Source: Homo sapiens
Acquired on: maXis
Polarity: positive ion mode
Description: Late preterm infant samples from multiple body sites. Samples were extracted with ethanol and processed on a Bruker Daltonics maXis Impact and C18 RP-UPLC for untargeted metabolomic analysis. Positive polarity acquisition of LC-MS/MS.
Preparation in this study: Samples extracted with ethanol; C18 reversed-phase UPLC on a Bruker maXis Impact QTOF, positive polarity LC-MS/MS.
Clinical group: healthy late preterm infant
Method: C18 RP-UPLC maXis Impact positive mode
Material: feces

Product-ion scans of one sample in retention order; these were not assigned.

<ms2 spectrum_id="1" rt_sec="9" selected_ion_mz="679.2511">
<mz>337.1056 338.1095 365.1365 366.1391</mz>
<intensity>57.8 8.9 100.0 23.9</intensity>
</ms2>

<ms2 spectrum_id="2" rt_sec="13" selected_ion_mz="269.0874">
<mz>128.9704 136.9986 140.9698 146.9810 156.9648 164.9910 174.9756 192.9873 193.9873 202.9717 220.9827 221.9821 222.9829 267.1608</mz>
<intensity>11.8 8.4 7.6 8.6 10.7 54.7 16.2 65.5 12.9 14.0 100.0 9.5 11.1 20.9</intensity>
</ms2>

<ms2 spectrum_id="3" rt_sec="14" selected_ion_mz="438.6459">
<mz>126.0547 138.0556 144.0655 161.0311 168.0665 173.0291 186.0762 187.0457 204.0871 245.0513 246.0535 263.0629 264.0630 305.0736</mz>
<intensity>19.5 100.0 25.3 17.0 28.6 13.8 25.4 18.1 25.7 48.7 15.1 68.4 14.1 14.9</intensity>
</ms2>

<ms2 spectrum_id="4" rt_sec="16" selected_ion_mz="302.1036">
<mz>97.0292 143.0198 145.0358 155.0201 161.0300 167.0203 173.0304 175.0480 183.0510 185.0299 187.0459 203.0411 245.0515 263.0612</mz>
<intensity>41.1 44.2 37.1 46.7 71.0 27.6 73.7 29.3 42.7 70.7 60.0 71.4 100.0 39.1</intensity>
</ms2>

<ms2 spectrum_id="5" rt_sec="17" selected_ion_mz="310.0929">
<mz>97.0285 98.9753 158.9966 161.0282 177.0076 189.0075 191.0395 200.0439 201.0087 219.0194 237.0291 261.0299 264.0692 279.0408</mz>
<intensity>44.3 35.3 31.3 30.7 35.6 54.1 100.0 52.7 45.9 50.3 47.2 31.9 28.8 42.1</intensity>
</ms2>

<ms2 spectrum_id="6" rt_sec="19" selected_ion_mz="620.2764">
<mz>86.0967 132.1024 133.1056 145.0497 147.0649 163.0606 393.9704 413.9778 415.9752 455.9868 475.9932 477.9883 540.0057 558.0177</mz>
<intensity>22.6 100.0 6.2 15.7 6.3 34.4 7.9 5.5 5.3 5.5 8.3 14.4 40.1 14.7</intensity>
</ms2>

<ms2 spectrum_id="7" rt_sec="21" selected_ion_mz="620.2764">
<mz>86.0969 132.1021 133.1054 145.0500 147.0655 163.0611 393.9724 415.9725 455.9866 475.9930 477.9903 540.0057 541.0099 558.0178</mz>
<intensity>25.8 100.0 7.2 16.7 7.9 31.2 9.6 7.0 8.6 10.8 19.7 49.6 5.8 20.4</intensity>
</ms2>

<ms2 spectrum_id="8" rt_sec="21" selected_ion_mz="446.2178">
<mz>86.0968 132.1025 133.1054 149.0601 337.1063</mz>
<intensity>56.0 100.0 6.1 14.3 4.1</intensity>
</ms2>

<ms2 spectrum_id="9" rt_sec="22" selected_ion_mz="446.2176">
<mz>86.0966 132.1024 133.1051 149.0604</mz>
<intensity>57.3 100.0 8.1 14.6</intensity>
</ms2>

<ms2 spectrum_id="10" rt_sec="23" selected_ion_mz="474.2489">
<mz>86.0970 105.0354 116.0696 132.1026 133.1036 163.0743</mz>
<intensity>60.2 12.1 4.4 100.0 7.2 52.3</intensity>
</ms2>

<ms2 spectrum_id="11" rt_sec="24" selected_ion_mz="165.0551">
<mz>77.0376 91.0545 93.0708 95.0488 103.0541 105.0426 120.0811 121.0845</mz>
<intensity>5.4 8.8 5.7 12.5 55.9 15.8 100.0 4.7</intensity>
</ms2>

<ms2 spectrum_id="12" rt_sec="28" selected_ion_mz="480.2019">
<mz>120.0809 121.0841 149.0592 166.0868 167.0897</mz>
<intensity>100.0 10.3 11.6 99.6 13.0</intensity>
</ms2>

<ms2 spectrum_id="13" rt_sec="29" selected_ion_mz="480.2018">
<mz>120.0810 121.0840 149.0603 166.0868 167.0901</mz>
<intensity>100.0 8.6 10.1 83.1 7.4</intensity>
</ms2>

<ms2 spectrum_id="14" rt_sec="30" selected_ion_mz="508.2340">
<mz>105.0305 120.0809 121.0824 129.0561 138.0559 149.0594 163.0717 166.0577 166.0869 167.0904 203.0682 231.0587 337.1045 365.1057</mz>
<intensity>5.0 100.0 9.0 5.3 6.2 5.7 18.0 10.5 72.5 11.2 5.2 6.0 42.5 31.6</intensity>
</ms2>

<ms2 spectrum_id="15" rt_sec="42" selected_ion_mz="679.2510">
<mz>337.1048 338.1085 365.1362 366.1408</mz>
<intensity>53.6 8.6 100.0 22.7</intensity>
</ms2>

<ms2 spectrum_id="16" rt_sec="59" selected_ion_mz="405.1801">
<mz>105.0347 143.1063 149.0612 163.0762 181.0544 199.0653 217.0758 218.0777 227.0589 235.0868 245.0720 246.0739 263.0807 341.1658</mz>
<intensity>7.6 7.9 6.1 6.6 8.9 45.2 100.0 8.5 6.4 44.4 58.9 10.7 41.0 8.4</intensity>
</ms2>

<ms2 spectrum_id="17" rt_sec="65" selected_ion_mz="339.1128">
<mz>105.0337 131.0004 149.0599 163.0766 181.0841 183.0987 195.0118 197.0134 215.0248 217.0781 225.1067 245.0692 337.1064 339.1116</mz>
<intensity>40.0 6.5 10.9 19.0 8.2 19.8 4.1 4.2 5.8 8.7 8.1 5.1 100.0 4.2</intensity>
</ms2>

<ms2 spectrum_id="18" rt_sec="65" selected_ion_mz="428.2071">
<mz>105.0333 114.0924 115.0965 149.0587 163.0758 217.0735</mz>
<intensity>11.0 100.0 11.0 27.6 4.6 4.8</intensity>
</ms2>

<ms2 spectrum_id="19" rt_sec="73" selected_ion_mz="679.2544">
<mz>337.1063 338.1097 365.1378 366.1395</mz>
<intensity>52.9 8.8 100.0 22.8</intensity>
</ms2>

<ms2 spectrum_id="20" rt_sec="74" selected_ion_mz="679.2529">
<mz>337.1061 338.1090 365.1373 366.1407 367.1430</mz>
<intensity>52.9 9.7 100.0 23.4 4.4</intensity>
</ms2>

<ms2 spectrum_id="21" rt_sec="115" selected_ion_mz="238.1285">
<mz>105.0347 108.0455 136.0400 137.0433</mz>
<intensity>10.6 18.4 100.0 10.5</intensity>
</ms2>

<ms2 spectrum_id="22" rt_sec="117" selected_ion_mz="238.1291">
<mz>105.0330 108.0450 136.0405 137.0443 190.0706 218.1023 236.1146</mz>
<intensity>8.2 18.3 100.0 9.1 6.6 14.1 6.4</intensity>
</ms2>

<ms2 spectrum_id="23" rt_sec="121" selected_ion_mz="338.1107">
<mz>105.0340 149.0130 197.0118 197.1290 215.0229 338.1093</mz>
<intensity>44.4 14.2 20.5 12.7 22.4 100.0</intensity>
</ms2>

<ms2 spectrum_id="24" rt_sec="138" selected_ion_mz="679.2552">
<mz>337.1069 338.1106 365.1390 366.1423</mz>
<intensity>50.9 10.4 100.0 20.2</intensity>
</ms2>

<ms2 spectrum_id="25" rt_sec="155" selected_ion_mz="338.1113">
<mz>139.9819 207.1168 218.0853 269.0576 287.0692 290.2052 297.0584 299.0946 315.0676 338.1115</mz>
<intensity>34.4 27.5 26.5 51.5 47.8 30.2 93.2 33.3 83.8 100.0</intensity>
</ms2>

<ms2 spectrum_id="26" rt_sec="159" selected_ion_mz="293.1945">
<mz>81.0702 84.0824 99.0457 102.0923 105.0342 123.0453 123.1173 128.1091 145.0514 193.1404 202.1098 203.1126 215.0240 228.1293</mz>
<intensity>12.6 16.2 6.4 65.8 6.1 5.5 42.6 9.5 44.7 9.7 100.0 9.9 5.2 5.9</intensity>
</ms2>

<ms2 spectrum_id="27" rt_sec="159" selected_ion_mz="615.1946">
<mz>301.0762 337.1077 338.1119</mz>
<intensity>11.7 100.0 19.8</intensity>
</ms2>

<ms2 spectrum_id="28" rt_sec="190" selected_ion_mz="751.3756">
<mz>126.0562 138.0565 144.0672 168.0677 169.0739 186.0767 204.0886 205.0918 312.1907 366.1438 367.1488 426.2387 545.3011 546.3018</mz>
<intensity>24.4 100.0 10.8 61.5 10.0 22.7 58.4 10.5 12.5 39.7 14.1 12.0 67.6 32.3</intensity>
</ms2>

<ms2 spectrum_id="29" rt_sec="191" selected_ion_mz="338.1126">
<mz>86.0986 105.0347 149.0141 149.0635 166.0878 202.1089 215.0245 285.0672 338.1130</mz>
<intensity>16.0 40.4 10.6 11.8 11.8 10.6 25.9 9.4 100.0</intensity>
</ms2>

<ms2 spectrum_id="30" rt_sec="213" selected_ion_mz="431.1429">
<mz>120.0824 149.0634 181.0516 187.0078 205.0218 215.0311 225.0251 243.0350 259.0525 261.0456 262.0500 263.0803 277.0670 279.0578</mz>
<intensity>5.2 7.8 5.2 5.8 5.3 6.2 9.3 17.7 7.7 100.0 19.0 7.0 5.3 21.6</intensity>
</ms2>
